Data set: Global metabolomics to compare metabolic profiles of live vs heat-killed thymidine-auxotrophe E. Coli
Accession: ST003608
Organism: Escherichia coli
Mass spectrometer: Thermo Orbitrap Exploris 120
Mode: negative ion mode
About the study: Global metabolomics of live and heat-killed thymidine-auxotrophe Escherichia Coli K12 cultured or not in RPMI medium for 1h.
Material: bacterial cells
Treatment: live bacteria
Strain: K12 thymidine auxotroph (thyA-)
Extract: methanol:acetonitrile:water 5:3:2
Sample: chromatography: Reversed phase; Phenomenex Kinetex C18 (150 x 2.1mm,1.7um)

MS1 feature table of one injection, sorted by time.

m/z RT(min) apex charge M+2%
434.907 0.62 9.0e4 - -
530.925 0.62 8.8e4 - -
650.905 0.62 8.6e4 - -
516.910 0.62 8.6e4 - -
448.940 0.62 8.3e4 - -
648.947 0.62 8.2e4 - -
495.006 0.62 7.4e4 - -
478.975 0.62 6.3e4 - -
404.896 0.62 6.3e4 - -
502.912 0.62 6.2e4 - -
606.879 0.62 6.1e4 - -
396.972 0.62 6.0e4 - -
292.966 0.62 7.4e5 1 10
128.960 0.62 7.2e5 - -
360.953 0.62 5.9e5 - -
266.070 0.62 5.7e5 1 -
404.958 0.62 3.9e5 - -
472.946 0.62 3.4e5 - -
213.086 0.62 3.3e5 - -
278.950 0.62 3.0e5 - -
428.941 0.62 2.9e5 - -
568.965 0.62 2.8e5 - -
390.943 0.62 2.8e5 - -
486.962 0.62 2.7e5 - -
540.934 0.62 2.4e5 - -
282.937 0.62 2.1e5 - -
238.994 0.62 2.1e5 - -
636.952 0.62 2.0e5 - -
418.974 0.62 1.9e5 - -
224.978 0.62 1.9e5 - -
75.009 0.62 1.8e5 - -
458.930 0.62 1.7e5 - -
308.940 0.62 1.6e5 - -
322.955 0.62 1.6e5 - -
622.936 0.62 1.6e5 - -
526.917 0.62 1.4e5 - -
336.971 0.62 1.4e5 - -
376.927 0.62 1.4e5 - -
444.915 0.62 1.3e5 - -
544.920 0.62 1.2e5 - -
704.939 0.62 1.2e5 - -
210.963 0.62 1.1e5 - -
448.922 0.62 1.1e5 - -
582.980 0.62 1.1e5 - -
414.925 0.62 1.0e5 - -
264.934 0.62 1.0e5 - -
486.899 0.62 1.0e5 - -
288.052 0.62 9.9e4 - -
496.928 0.62 9.8e4 - -
598.892 0.62 9.8e4 - -
448.901 0.62 9.1e4 - -
660.934 0.62 8.6e4 - -
690.924 0.62 7.8e4 - -
644.939 0.62 7.6e4 - -
284.934 0.62 7.5e4 - -
562.936 0.62 7.4e4 - -
180.931 0.62 6.6e4 - -
154.062 0.63 3.0e5 - -
83.025 0.63 2.5e5 - -
118.931 0.63 1.3e5 - -
173.104 0.63 9.1e4 - -
222.050 0.63 9.0e4 - -
516.889 0.63 8.7e4 - -
144.973 0.63 8.1e4 - -
109.041 0.63 6.8e4 - -
540.054 0.63 7.0e5 - -
744.105 0.63 3.0e5 - -
145.098 0.63 2.2e5 - -
746.064 0.63 2.0e5 - -
73.567 0.63 1.7e5 - -
630.023 0.63 1.2e5 - -
760.078 0.63 1.1e5 - -
720.061 0.63 1.1e5 - -
812.092 0.63 1.0e5 - -
175.061 0.63 6.2e4 - -
193.072 0.64 1.8e5 - -
798.077 0.64 1.4e5 - -
229.048 0.64 6.6e4 - -
512.902 0.64 6.2e4 - -
270.900 0.64 1.5e5 - -
338.888 0.65 9.5e4 - -
344.040 0.65 1.9e5 - -
135.031 0.65 5.7e5 - -
328.045 0.65 5.1e5 - -
273.084 0.65 4.7e5 - -
246.017 0.65 4.1e5 - -
286.091 0.65 3.9e5 - -
116.072 0.65 3.7e5 - -
686.142 0.65 3.3e5 - -
99.009 0.65 2.6e5 - -
187.098 0.65 2.3e5 - -
179.007 0.65 2.3e5 - -
357.089 0.65 2.2e5 - -
342.567 0.65 2.2e5 - -
184.059 0.65 2.2e5 - -
137.036 0.65 2.0e5 - -
103.040 0.65 1.9e5 - -
150.042 0.65 1.9e5 - -
248.054 0.65 1.6e5 - -
266.089 0.65 1.6e5 - -
203.092 0.65 1.6e5 - -
117.056 0.65 8.2e4 - -
274.177 0.66 3.0e5 - -
403.556 0.66 2.3e5 2 -
130.087 0.66 2.2e5 - -
198.075 0.66 1.4e5 - -
182.046 0.66 1.1e5 - -
239.078 0.67 6.7e4 - -
212.090 0.67 6.1e4 - -
414.962 0.67 1.1e5 - -
482.949 0.67 6.1e4 - -
120.032 0.68 3.9e5 - -
332.958 0.68 1.5e5 - -
121.030 0.68 1.1e5 - -
370.957 0.68 9.0e4 - -
386.930 0.68 9.0e4 - -
332.922 0.68 8.0e4 - -
616.908 0.68 6.4e4 - -
316.984 0.68 2.6e5 - -
312.095 0.68 2.4e5 1 -
234.981 0.68 2.3e5 - -
331.000 0.68 2.2e5 - -
181.009 0.68 2.1e5 - -
288.953 0.68 1.5e5 - -
346.974 0.68 1.4e5 - -
318.943 0.68 1.3e5 - -
368.940 0.68 1.2e5 - -
384.972 0.68 1.1e5 - -
354.925 0.68 8.7e4 - -
250.955 0.68 8.5e4 - -
468.933 0.68 7.1e4 - -
480.933 0.68 6.8e4 - -
430.936 0.68 6.6e4 - -
550.879 0.68 6.2e4 - -
166.994 0.69 3.3e5 - -
248.997 0.69 2.4e5 - -
302.969 0.69 2.4e5 - -
400.946 0.69 1.1e5 - -
382.956 0.69 1.0e5 - -
534.905 0.69 8.6e4 - -
450.944 0.69 7.9e4 - -
548.921 0.69 7.3e4 - -
520.889 0.69 7.2e4 - -
398.930 0.69 7.1e4 - -
370.899 0.69 6.8e4 - -
506.874 0.69 6.1e4 - -
134.047 0.69 1.4e5 - -
452.902 0.69 1.0e5 - -
264.971 0.69 8.9e4 - -
384.914 0.69 8.7e4 - -
304.927 0.69 7.4e4 - -
436.928 0.69 6.5e4 - -
296.100 0.69 7.3e4 - -
236.939 0.69 7.0e4 - -
314.969 0.69 7.0e4 - -
330.943 0.69 6.3e4 - -
156.991 0.70 7.4e5 - -
84.991 0.70 5.8e5 - -
99.006 0.70 4.9e5 - -
115.921 0.70 3.0e5 - -
220.965 0.70 1.7e5 - -
248.939 0.70 1.1e5 - -
316.927 0.70 9.7e4 - -
466.918 0.70 9.2e4 - -
303.961 0.70 6.8e4 - -
100.934 0.70 4.9e5 - -
130.944 0.70 4.9e5 - -
152.978 0.70 2.3e5 - -
131.944 0.70 6.4e4 - -
300.953 0.71 1.1e5 - -
286.937 0.71 1.1e5 - -
302.911 0.71 9.0e4 - -
218.950 0.72 1.9e5 - -
234.924 0.72 1.5e5 - -
232.966 0.72 1.4e5 - -
190.955 0.72 7.6e4 - -
159.939 0.73 7.1e4 - -
206.929 0.73 6.5e4 - -
160.936 0.73 3.3e5 - -
94.981 0.73 9.9e4 - -
117.929 0.74 1.3e5 - -
93.021 0.74 1.2e5 - -
195.906 0.74 9.3e4 1 -
194.906 0.75 6.5e5 - -
136.892 0.76 1.6e5 - -
117.929 0.76 1.5e5 - -
116.972 0.76 1.2e5 - -
112.986 0.77 5.7e5 - -
126.965 0.78 5.7e5 - -
234.976 0.78 4.1e5 - -
117.929 0.78 1.6e5 - -
136.892 0.78 1.7e5 - -
134.895 0.80 5.7e5 - -
114.934 0.80 7.0e4 - -
117.929 0.81 1.5e5 1 -
84.991 0.82 1.1e5 - -
126.965 0.83 5.8e5 - -
117.929 0.83 1.6e5 - -
147.959 0.83 8.9e4 - -
93.021 0.85 1.3e5 - -
68.014 0.86 1.3e5 - -
134.895 0.86 5.3e5 - -
158.893 0.87 9.2e4 - -
102.957 0.87 1.3e5 - -
117.929 0.88 1.6e5 - -
134.895 0.89 5.1e5 - -
127.001 0.89 3.9e5 - -
93.021 0.89 1.4e5 - -
147.959 0.89 9.1e4 - -
136.892 0.90 1.6e5 - -
103.040 0.90 1.4e5 - -
234.976 0.91 4.3e5 - -
96.970 0.91 3.5e5 - -
164.896 0.91 1.2e5 - -
121.030 0.91 7.4e4 - -
207.942 0.92 1.2e5 - -
158.893 0.92 1.1e5 - -
98.025 0.92 7.5e4 - -
75.009 0.93 1.3e5 - -
102.957 0.93 1.3e5 - -
126.965 0.94 5.7e5 - -
143.916 0.94 1.1e5 - -
134.895 0.96 4.3e5 - -
68.014 0.97 1.4e5 - -
163.953 0.97 1.2e5 - -
147.959 0.97 8.6e4 - -
161.022 0.97 9.7e4 - -
112.999 0.97 9.2e4 - -
134.895 0.98 4.6e5 - -
98.025 0.98 8.2e4 - -
134.895 0.99 5.4e5 - -
117.929 0.99 1.6e5 - -
93.021 0.99 1.3e5 - -
126.965 1.00 5.8e5 - -
112.986 1.00 3.7e5 - -
164.072 1.00 1.7e5 - -
156.895 1.00 1.4e5 - -
172.994 1.00 7.5e4 - -
103.040 1.00 1.4e5 - -
96.960 1.01 7.1e4 - -
234.976 1.01 4.4e5 - -
117.929 1.01 1.5e5 - -
83.025 1.01 2.6e5 - -
194.906 1.01 2.3e5 - -
164.072 1.01 2.0e5 - -
156.895 1.01 1.4e5 - -
156.895 1.03 1.4e5 - -
126.965 1.03 5.7e5 - -
127.001 1.03 3.6e5 - -
162.893 1.03 2.7e5 - -
158.893 1.04 9.7e4 - -
93.021 1.05 1.3e5 - -
117.929 1.06 1.6e5 - -
194.906 1.06 2.4e5 - -
126.965 1.06 6.2e5 - -
134.895 1.06 4.5e5 - -
158.893 1.06 9.3e4 - -
221.958 1.07 2.4e5 - -
164.072 1.07 2.3e5 - -
66.010 1.07 1.5e5 - -
143.916 1.07 1.2e5 - -
201.026 1.07 8.1e4 - -
117.929 1.08 1.6e5 - -
234.976 1.09 4.4e5 - -
126.965 1.09 5.7e5 - -
164.072 1.09 2.3e5 - -
66.010 1.09 1.3e5 - -
158.893 1.10 9.3e4 - -
117.929 1.10 1.6e5 - -
127.001 1.10 3.3e5 - -
187.010 1.10 1.1e5 - -
98.025 1.10 7.4e4 - -
121.030 1.11 7.7e4 - -
162.893 1.11 2.6e5 - -
127.001 1.12 3.3e5 - -
103.040 1.12 1.3e5 - -
207.942 1.12 1.1e5 - -
68.014 1.12 1.4e5 - -
93.021 1.12 1.3e5 - -
158.893 1.12 9.7e4 - -
98.025 1.12 8.3e4 - -
134.895 1.13 3.8e5 - -
112.986 1.13 3.8e5 1 -
194.906 1.13 2.5e5 - -
163.953 1.13 1.2e5 - -
147.959 1.13 9.6e4 - -
164.072 1.14 2.4e5 - -
158.893 1.15 8.6e4 - -
117.929 1.15 1.5e5 - -
207.942 1.15 1.1e5 - -
234.976 1.15 4.5e5 - -
202.987 1.15 2.6e5 - -
103.040 1.15 1.3e5 - -
93.021 1.15 1.3e5 - -
194.906 1.16 2.3e5 - -
172.994 1.16 8.2e4 - -
164.072 1.17 2.4e5 - -
117.929 1.17 1.5e5 - -
121.030 1.17 7.6e4 - -
127.001 1.18 3.5e5 - -
156.895 1.18 1.5e5 - -
158.893 1.18 1.0e5 - -
121.030 1.18 7.3e4 - -
158.893 1.19 8.9e4 - -
134.895 1.19 4.6e5 - -
156.895 1.20 1.5e5 - -
158.893 1.21 8.9e4 - -
174.954 1.21 1.7e5 - -
143.916 1.21 1.2e5 - -
112.999 1.21 1.1e5 - -
121.030 1.21 7.1e4 - -
134.895 1.22 5.2e5 - -
98.025 1.22 8.7e4 - -
126.965 1.22 5.9e5 - -
112.999 1.23 1.1e5 - -
75.009 1.24 1.2e5 - -
117.929 1.24 1.5e5 - -
103.040 1.25 1.4e5 - -
80.002 1.25 1.1e5 - -
158.893 1.25 9.0e4 - -
127.001 1.26 3.2e5 - -
234.976 1.27 4.6e5 - -
126.965 1.28 5.8e5 - -
117.929 1.28 1.6e5 - -
96.970 1.28 1.8e5 - -
93.021 1.28 1.4e5 - -
164.896 1.28 1.1e5 - -
158.893 1.29 9.3e4 - -
121.030 1.29 7.4e4 - -
156.895 1.29 1.5e5 - -
112.986 1.30 3.6e5 - -
102.957 1.30 1.1e5 - -
143.916 1.31 1.3e5 - -
177.968 1.31 3.1e5 - -
194.906 1.31 2.2e5 - -
188.972 1.31 2.1e5 - -
147.959 1.31 9.8e4 - -
237.871 1.31 8.3e4 - -
112.999 1.32 1.1e5 - -
66.010 1.33 1.4e5 - -
93.021 1.33 1.4e5 - -
207.942 1.33 1.2e5 - -
134.895 1.34 4.2e5 - -
120.032 1.34 3.5e5 - -
234.976 1.35 4.3e5 - -
194.906 1.35 2.1e5 - -
163.953 1.35 1.3e5 - -
127.001 1.36 3.4e5 - -
117.929 1.36 1.5e5 - -
98.025 1.36 9.2e4 - -
126.965 1.37 5.7e5 - -
96.970 1.37 1.6e5 - -
156.895 1.37 1.4e5 - -
158.893 1.37 8.9e4 - -
194.906 1.37 2.2e5 - -
136.892 1.37 1.5e5 - -
80.002 1.37 9.7e4 - -
117.929 1.38 1.7e5 - -
234.872 1.38 7.4e4 - -
234.976 1.39 4.5e5 - -
158.893 1.39 8.7e4 - -
120.032 1.39 3.3e5 - -
121.030 1.40 7.5e4 - -
96.970 1.41 1.6e5 - -
132.923 1.41 6.8e4 - -
238.870 1.42 8.8e4 - -
158.893 1.42 9.0e4 - -
121.030 1.43 7.3e4 - -
80.002 1.44 1.1e5 - -
117.929 1.44 1.6e5 - -
126.965 1.45 5.9e5 - -
134.895 1.45 5.7e5 - -
194.906 1.45 2.4e5 - -
66.010 1.46 1.4e5 - -
102.957 1.46 1.2e5 - -
96.960 1.46 7.4e4 - -
158.893 1.46 8.4e4 - -
93.021 1.47 1.4e5 - -
121.030 1.48 8.1e4 - -
163.953 1.49 1.3e5 - -
158.893 1.50 9.3e4 - -
112.986 1.50 3.5e5 - -
194.906 1.50 2.5e5 - -
117.929 1.50 1.7e5 - -
156.895 1.50 1.3e5 - -
120.032 1.51 3.6e5 - -
161.894 1.51 9.0e4 - -
121.030 1.51 8.1e4 - -
127.001 1.52 3.3e5 - -
126.965 1.53 5.7e5 - -
134.895 1.53 4.9e5 - -
240.871 1.53 1.2e5 - -
164.896 1.53 9.9e4 - -
163.953 1.54 1.3e5 - -
66.010 1.55 1.4e5 - -
134.895 1.56 4.7e5 - -
234.976 1.56 4.5e5 - -
172.994 1.57 8.0e4 - -
66.010 1.57 1.4e5 - -
134.895 1.58 4.3e5 - -
